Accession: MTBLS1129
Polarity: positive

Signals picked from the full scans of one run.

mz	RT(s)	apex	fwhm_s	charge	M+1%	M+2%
959.606	387	4.9e4	3	1	41	13
308.294	387	4.2e4	3	1	20	-
981.585	387	1.8e4	3	1	52	26
778.928	387	1.2e4	3	2	69	-
539.279	387	1.1e4	3	2	50	-
531.291	387	6.7e3	3	2	54	-
372.347	387	6.2e3	3	-	-	-
481.930	387	2.3e4	3	-	-	-
512.316	387	2.0e4	3	2	67	-
419.254	387	1.1e4	4	-	-	-
486.271	387	7.5e3	3	-	-	-
529.292	387	5.5e3	3	2	51	-
422.302	387	1.2e4	3	1	23	-
486.267	387	8.1e3	7	-	-	-
489.772	387	6.2e3	3	2	61	-
977.550	387	5.5e3	3	-	-	-
470.288	388	1.8e4	3	2	65	-
939.565	388	1.1e4	3	1	62	37
912.497	388	7.9e3	3	-	-	-
917.597	388	3.1e4	3	1	45	-
497.251	388	2.1e4	3	2	48	-
435.218	388	9.8e3	3	-	-	-
894.489	388	7.1e3	3	-	-	-
590.332	388	6.3e3	6	1	46	-
738.943	388	6.0e3	3	2	71	-
272.666	388	4.4e4	4	2	42	-
524.157	388	2.9e4	3	-	-	-
625.454	388	2.3e4	3	-	-	-
184.073	388	2.1e4	4	-	-	-
500.803	388	1.1e4	3	-	-	-
715.894	388	9.7e3	3	2	75	-
273.667	388	9.6e3	5	2	29	-
533.839	388	7.8e3	3	-	-	-
528.363	388	7.7e3	6	-	-	-
606.307	389	5.0e4	5	1	24	5
561.314	389	1.4e4	6	-	-	-
289.651	389	1.3e4	4	-	-	-
526.887	389	1.2e4	3	-	-	-
395.255	389	1.2e4	4	1	21	-
435.225	389	9.8e3	3	-	-	-
477.780	389	9.4e3	3	-	-	-
282.652	389	8.1e3	4	-	-	-
801.998	389	7.0e3	3	2	90	-
290.640	389	6.4e3	4	-	-	-
759.972	389	6.3e3	2	1	44	-
458.780	389	6.3e3	4	-	-	-
240.625	389	5.4e3	4	-	-	-
271.650	389	5.4e3	4	-	-	-
420.288	389	5.4e4	3	1	19	-
284.295	389	4.3e4	3	1	18	-
875.586	389	4.1e4	2	1	40	14
717.943	389	3.5e4	3	2	82	-
417.236	389	3.5e4	4	1	18	-
364.261	389	2.5e4	4	1	20	-
491.812	389	2.0e4	3	2	61	-
239.636	389	1.8e4	5	-	-	-
736.914	389	1.7e4	2	2	78	-
441.047	389	1.4e4	2	-	-	-
460.500	389	1.3e4	3	-	-	-
508.285	389	1.3e4	3	2	42	-
897.556	389	1.2e4	3	1	46	25
442.535	389	1.1e4	2	-	-	-
518.776	389	1.0e4	2	-	-	-
728.930	389	8.2e3	3	2	91	-
507.286	389	7.6e3	2	-	-	-
660.532	389	7.6e3	3	1	38	-
509.286	389	6.8e3	4	2	45	-
852.477	389	6.8e3	3	1	40	-
709.954	389	5.9e3	3	2	95	-
770.957	389	5.7e3	5	2	97	-
240.099	389	5.6e3	4	-	-	-
931.497	389	5.3e3	3	1	60	77
474.229	389	2.3e4	4	-	-	-
230.638	389	1.5e4	4	2	33	-
251.152	389	1.4e4	4	-	-	-
476.748	389	1.4e4	3	-	-	-
449.784	389	1.3e4	4	-	-	-
870.485	389	1.3e4	2	1	41	-
694.889	389	1.1e4	2	2	72	-
177.957	389	1.0e4	8	-	-	-
322.632	389	1.0e4	5	2	40	-
510.287	389	9.9e3	2	2	59	-
247.630	389	9.5e3	3	2	28	-
415.192	389	6.5e3	5	-	-	-
485.264	390	3.9e4	6	-	-	-
456.220	390	3.8e4	4	-	-	-
260.658	390	2.4e4	3	-	-	-
494.219	390	1.3e4	4	1	30	-
451.212	390	1.0e4	4	-	-	-
468.258	390	7.5e3	2	2	82	-
544.576	390	4.4e4	6	-	-	-
522.253	390	2.3e4	4	-	-	-
623.299	390	7.9e3	10	-	-	-
506.278	390	1.2e4	5	-	-	-
539.241	390	9.7e3	4	1	30	-
530.325	390	7.7e3	4	1	30	-
471.330	390	5.4e3	14	-	-	-
629.313	391	1.6e4	3	1	27	-
513.282	391	1.1e4	2	-	-	-
327.289	391	6.1e3	3	-	-	-
594.354	391	3.3e4	2	1	26	11
468.309	391	1.3e4	4	-	-	-
251.645	391	1.1e4	3	-	-	-
548.371	391	8.8e3	3	1	29	-
260.136	392	1.6e4	3	-	-	-
305.662	392	1.1e4	3	-	-	-
300.992	392	8.0e3	4	1	19	-
363.318	392	7.2e3	3	-	-	-
518.257	392	3.5e4	3	1	21	-
510.355	393	3.5e4	6	1	22	-
406.276	393	2.1e4	3	-	-	-
533.387	393	9.5e3	10	-	-	-
305.247	393	7.1e3	3	-	-	-
505.256	393	5.3e3	3	-	-	-
361.234	393	1.8e4	31	-	-	-
399.178	393	9.5e3	3	-	-	-
411.094	394	1.4e4	3	-	-	-
289.658	394	6.6e3	3	-	-	-
156.041	394	6.5e3	31	-	-	-
342.336	394	6.4e3	3	1	24	-
81.521	394	1.9e4	32	-	-	-
452.373	395	1.3e4	3	1	28	-
512.306	396	6.9e3	3	2	60	-
97.992	396	2.1e4	31	-	-	-
252.640	396	8.2e3	3	-	-	-
461.232	397	6.5e3	5	-	-	-
565.257	397	9.2e3	4	1	22	-
446.302	397	6.9e3	4	1	30	-
464.703	397	4.3e4	4	-	-	-
358.368	397	3.8e4	3	1	21	4
482.234	397	1.7e4	4	-	-	-
441.208	397	1.2e4	4	1	20	-
507.329	397	1.2e4	3	-	-	-
414.357	397	1.1e4	3	1	27	-
252.643	397	8.5e3	3	-	-	-
804.548	397	6.2e3	5	1	40	-
778.534	397	5.9e3	5	1	42	-
483.289	398	2.9e4	3	2	54	-
464.814	398	2.8e4	3	1	29	-
292.300	398	2.4e4	4	1	21	-
443.246	398	1.6e4	4	-	-	-
465.714	398	9.2e3	3	-	-	-
310.309	398	8.6e3	5	1	22	-
272.659	398	7.2e3	3	-	-	-
244.149	398	7.0e3	3	-	-	-
965.562	398	6.7e3	3	1	48	-
530.358	398	4.5e4	3	1	21	-
273.667	398	2.2e4	3	2	28	-
270.609	398	1.3e4	5	-	-	-
725.555	398	1.0e4	4	1	42	-
520.234	398	8.7e3	4	1	47	52
784.577	398	5.9e3	20	-	-	-
390.276	398	5.3e3	4	1	31	-
293.662	399	2.9e4	3	2	30	-
528.341	399	1.1e4	3	-	-	-
525.303	399	8.3e3	9	-	-	-
810.591	399	6.1e3	4	1	33	-
485.279	399	6.5e3	3	2	58	-
253.633	399	1.9e4	3	2	22	-
463.214	399	8.3e3	4	-	-	-
468.531	399	7.2e3	2	-	-	-
490.289	399	2.0e4	3	-	-	-
450.295	399	2.0e4	4	1	20	-
368.352	399	8.6e3	3	-	-	-
489.361	399	5.8e3	33	-	-	-
143.996	400	1.1e4	30	-	-	-
736.483	400	7.4e3	3	1	48	12
184.003	401	7.0e3	21	-	-	-
594.308	401	6.2e3	3	1	41	-
274.656	401	3.0e4	3	2	30	-
692.460	402	7.6e3	4	1	37	-
528.302	402	6.0e3	3	-	-	-
349.295	402	2.0e4	4	-	-	-
722.504	402	6.4e3	5	1	44	-
371.275	403	4.0e4	3	1	20	3
305.269	403	3.6e4	3	1	16	3
350.326	403	2.4e4	3	1	20	-
151.096	403	8.2e3	3	-	-	-
343.224	403	6.3e3	3	1	26	-
464.703	403	8.8e3	3	-	-	-
243.647	403	7.1e3	6	-	-	-
199.189	403	5.9e3	31	-	-	-
228.233	404	1.7e4	3	-	-	-
678.476	404	8.9e3	4	1	37	-
245.635	404	7.5e3	5	-	-	-
243.644	404	7.1e3	2	2	42	-
483.291	404	5.2e3	3	-	-	-
61.008	404	6.6e3	32	-	-	-
648.429	404	6.3e3	4	1	34	-
474.293	404	5.9e3	4	-	-	-
123.040	404	7.8e3	31	-	-	-
426.360	404	5.9e3	4	-	-	-
634.450	404	1.1e4	4	1	32	-
255.945	405	5.7e3	22	-	-	-
110.008	406	1.1e4	31	-	-	-
167.013	406	7.3e3	30	-	-	-
128.019	406	5.7e3	30	-	-	-
217.104	406	5.2e3	15	-	-	-
142.977	406	1.8e4	31	-	-	-
590.426	406	1.3e4	4	1	33	-
112.978	406	7.1e3	31	-	-	-
604.405	406	5.8e3	3	1	34	-
494.321	407	2.1e4	5	1	23	-
546.400	407	1.3e4	4	1	26	-
533.387	407	8.8e3	20	1	50	-
677.337	407	7.6e3	2	1	45	-
490.329	408	4.6e4	3	1	24	4
394.270	408	7.3e3	3	1	29	-
536.372	408	2.4e4	4	-	-	-
502.373	408	8.5e3	4	-	-	-
560.380	408	5.3e3	4	1	26	-
644.377	409	5.7e4	4	1	25	5
341.666	409	1.4e4	4	2	29	-
158.027	409	2.5e4	87	-	-	-
666.357	409	6.9e3	4	1	35	-
682.323	409	5.4e3	4	1	32	-
463.303	410	7.9e3	4	-	-	-
375.249	410	7.5e3	5	-	-	-
419.276	410	8.4e3	4	1	26	-
360.361	410	1.1e4	3	1	26	-
313.273	411	1.0e4	7	1	21	-
474.295	411	2.1e4	3	1	20	-
245.635	411	1.9e4	3	2	25	-
428.584	411	1.1e4	2	-	-	-
490.260	411	9.5e3	2	-	-	-
452.531	411	9.1e3	2	-	-	-
447.217	411	9.1e3	3	1	21	-
115.963	411	8.0e3	32	-	-	-
722.513	411	5.4e3	4	1	48	-
450.355	411	1.6e4	3	1	24	-
574.389	411	1.5e4	3	1	31	-
523.234	411	6.9e3	8	-	-	-
262.120	411	5.5e3	6	-	-	-
507.268	412	8.0e3	7	-	-	-
504.307	413	5.6e4	3	1	21	-
260.641	413	4.3e4	4	2	33	-
520.271	413	2.4e4	3	1	20	-
477.229	413	1.8e4	3	-	-	-
482.551	413	1.2e4	2	-	-	-
526.288	413	5.5e3	2	-	-	-
454.390	414	4.9e4	3	1	25	4
490.329	414	9.6e3	5	1	27	-
184.072	414	7.8e3	3	-	-	-
281.662	415	3.8e4	3	2	24	-
282.164	415	1.0e4	4	-	-	-
524.607	415	8.0e3	2	-	-	-
104.107	415	3.3e4	4	1	5	-
608.324	415	8.4e3	3	1	37	-
400.380	416	5.4e3	3	1	29	-
413.270	416	5.4e3	10	-	-	-
614.367	417	7.9e3	3	-	-	-
627.532	417	5.9e3	21	1	44	-
215.092	417	5.6e3	33	-	-	-
184.985	417	6.7e3	30	-	-	-
399.769	418	9.4e3	29	-	-	-
225.911	418	9.2e3	26	1	17	-
185.115	418	6.1e3	29	-	-	-
478.328	418	1.6e4	4	1	22	-
309.204	418	1.1e4	3	-	-	-
184.003	418	6.1e3	3	-	-	-
574.386	419	9.4e3	4	1	32	-
217.104	419	6.3e3	14	-	-	-
125.085	419	7.0e3	29	-	-	-
508.341	419	8.0e3	4	1	28	-
285.241	420	6.9e3	3	-	-	-
480.405	420	6.3e3	4	-	-	-
725.554	420	5.0e4	2	1	37	-
804.549	420	3.8e4	2	1	38	-
628.381	420	3.0e4	4	1	27	9
780.549	420	3.0e4	2	1	40	-
778.534	420	2.4e4	2	1	41	-
572.368	420	1.3e4	2	-	-	-
448.290	420	1.2e4	2	-	-	-
828.550	420	1.2e4	2	1	42	-
830.561	420	1.1e4	2	1	40	-
867.538	420	1.0e4	2	1	45	-
752.519	420	9.8e3	3	-	-	-
441.188	420	7.9e3	3	1	27	-
832.577	420	6.7e3	4	1	42	-
754.535	420	6.5e3	2	-	-	-
279.094	421	4.3e4	1	-	-	-
510.280	421	9.2e3	1	-	-	-
566.277	421	2.3e4	3	1	29	-
550.386	421	1.6e4	3	1	25	-
583.266	421	7.5e3	4	1	25	-
302.615	421	6.5e3	4	2	31	-
529.761	421	5.7e3	2	-	-	-
518.255	421	2.1e4	4	1	15	-
520.773	421	1.4e4	3	1	17	-
529.251	421	9.2e3	3	-	-	-
443.251	421	9.2e3	48	-	-	-
270.144	421	9.0e3	4	-	-	-
588.259	421	6.8e3	4	-	-	-
493.312	422	5.7e4	4	2	35	-
504.533	422	4.8e4	3	1	3	-
538.244	422	4.0e4	4	1	23	36
985.611	422	3.0e4	3	1	55	24
273.166	422	2.3e4	3	-	-	-
261.650	422	1.9e4	3	-	-	-
760.929	422	1.8e4	3	2	75	-
500.244	422	1.6e4	4	-	-	-
290.138	422	1.2e4	4	-	-	-
940.532	422	1.1e4	3	1	47	-
512.281	422	1.1e4	4	2	67	-
252.649	422	1.0e4	4	-	-	-
487.914	422	9.6e3	2	-	-	-
958.540	422	9.0e3	3	1	47	17
459.218	422	7.8e3	4	1	21	-
762.587	422	6.3e3	7	-	-	-
752.941	422	5.6e3	3	2	89	-
464.531	422	4.5e4	3	1	5	-
483.999	422	3.3e4	2	-	-	-
421.271	422	2.6e4	13	1	22	-
273.163	422	2.2e4	4	1	26	-
485.152	422	1.1e4	2	-	-	-
486.776	422	1.0e4	1	-	-	-
484.107	422	7.1e3	2	-	-	-
464.703	422	7.0e3	2	-	-	-
367.179	422	5.5e3	4	-	-	-
503.288	422	6.2e3	3	2	39	-
273.670	422	1.3e4	3	-	-	-
781.952	423	8.6e3	3	2	84	-
526.042	423	5.7e4	2	-	-	-
514.333	423	2.5e4	3	2	66	-
531.308	423	1.6e4	3	2	57	-
627.469	423	2.3e4	2	-	-	-
526.176	423	2.1e4	2	-	-	-
184.073	423	1.6e4	4	-	-	-
294.187	423	1.3e4	3	2	47	-
541.295	423	1.1e4	3	2	43	-
491.794	423	6.6e3	3	2	53	-
283.664	423	6.5e3	3	-	-	-
500.798	423	6.4e3	4	-	-	-
291.645	423	6.2e3	4	2	47	-
794.990	423	5.5e3	3	2	86	-
805.025	424	8.0e3	2	2	117	-
808.031	424	5.8e3	2	1	69	-
290.663	424	2.6e4	3	-	-	-
546.774	424	2.6e4	3	-	-	-
282.673	424	2.1e4	3	2	31	-
646.278	424	1.8e4	4	1	45	18
530.376	424	1.3e4	3	-	-	-
552.331	424	1.0e4	3	2	45	-
535.358	424	9.7e3	3	1	47	-
311.163	424	8.0e3	4	2	39	-
554.335	424	7.1e3	3	2	65	-
332.629	424	6.3e3	4	2	36	-
323.638	424	1.2e4	3	2	33	-
592.346	424	8.9e3	4	1	38	20
626.301	424	7.2e3	3	-	-	-
291.170	424	7.1e3	4	-	-	-
614.334	424	6.3e3	2	1	30	-
303.192	424	6.1e3	4	2	43	-
631.327	425	2.4e4	3	1	23	-
600.402	425	1.3e4	3	1	29	-
625.310	425	1.3e4	3	-	-	-
614.341	425	6.0e3	4	1	32	-
315.650	425	5.4e3	4	2	43	-
467.297	425	1.1e4	3	-	-	-
632.327	425	5.4e3	3	-	-	-
84.960	426	1.1e4	9	-	-	-
343.285	426	6.1e3	4	-	-	-
125.987	427	4.9e4	8	-	-	-
724.531	427	5.3e3	3	-	-	-
214.918	427	7.9e3	8	-	-	-
530.322	428	4.1e4	3	1	22	-
273.646	428	1.8e4	3	2	30	-
490.329	428	1.5e4	4	1	24	-
110.008	428	7.4e3	9	-	-	-
367.321	428	1.5e4	4	1	27	-
503.243	428	1.0e4	3	-	-	-
508.570	428	9.6e3	2	-	-	-
531.321	428	8.9e3	4	-	-	-
425.266	428	3.5e4	3	1	23	-
403.284	428	1.8e4	3	1	24	-
399.769	428	9.1e3	26	-	-	-
294.673	429	3.5e4	3	2	32	-
550.623	429	1.6e4	2	-	-	-
311.257	429	9.4e3	3	1	20	-
634.336	429	7.0e3	3	1	34	-
184.111	429	6.4e3	2	2	27	-
329.268	429	6.0e3	3	1	24	-
221.120	429	5.8e3	3	-	-	-
125.083	429	7.7e3	7	-	-	-
237.219	429	7.0e3	3	-	-	-
413.220	429	6.5e3	2	-	-	-
450.306	429	5.8e3	2	1	28	-
450.298	430	6.0e3	7	-	-	-
361.234	430	1.2e4	8	-	-	-
142.977	430	1.1e4	9	-	-	-
225.911	430	8.0e3	9	-	-	-
100.956	430	6.7e3	65	-	-	-
488.358	430	2.0e4	6	-	-	-
343.290	430	6.6e3	2	-	-	-
706.528	430	5.3e3	4	1	44	-
605.550	431	5.7e3	9	-	-	-
197.173	432	1.7e4	50	-	-	-
409.164	432	6.1e3	3	-	-	-
359.152	432	2.5e4	3	1	22	-
325.201	432	1.6e4	3	1	33	24
